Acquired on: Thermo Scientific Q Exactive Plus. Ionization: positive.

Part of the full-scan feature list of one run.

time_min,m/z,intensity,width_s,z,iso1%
1.27,167.0701,5.2e5,3,-,-
1.27,98.0599,5.2e5,4,-,-
1.27,139.0752,5.0e5,4,-,-
1.27,146.1299,4.9e5,5,-,-
1.27,305.1343,4.8e5,4,-,-
1.27,81.0337,4.8e5,4,-,-
1.27,156.0654,4.7e5,3,-,-
1.27,238.0925,4.7e5,2,-,-
1.27,192.0687,4.7e5,2,-,-
1.27,226.0708,4.6e5,2,-,-
1.27,266.1233,4.6e5,3,-,-
1.27,144.1018,4.5e5,4,-,-
1.27,235.0380,4.5e5,5,-,-
1.27,340.1612,4.4e5,2,-,-
1.28,215.1390,3.5e6,4,-,-
1.28,109.0283,1.1e6,5,-,-
1.28,580.2439,1.1e6,3,-,-
1.28,375.2235,9.7e5,3,-,-
1.28,215.1026,8.3e5,3,-,-
1.28,645.2710,7.5e5,4,-,-
1.28,118.0814,6.7e5,4,-,-
1.28,214.1264,6.4e5,9,-,-
1.28,446.2226,5.8e5,4,-,-
1.28,300.1551,5.2e5,5,-,-
1.28,188.1279,4.5e5,4,-,-
1.30,111.0439,2.3e6,4,-,-
1.30,121.0508,1.8e6,3,-,-
1.30,148.0790,1.2e6,3,-,-
1.30,566.2438,9.5e5,9,-,-
1.30,176.0739,8.0e5,4,-,-
1.30,83.0493,5.4e5,9,-,-
1.31,282.1004,1.4e6,7,-,-
1.32,172.0604,8.9e5,6,-,-
1.32,87.0441,8.7e5,8,-,-
1.32,192.5974,5.3e5,5,-,-
1.33,318.1194,3.9e6,5,1,12
1.33,371.1446,2.1e6,4,1,18
1.33,115.0501,1.6e6,5,-,-
1.33,260.1967,1.2e6,4,-,-
1.33,97.0647,1.1e6,5,-,-
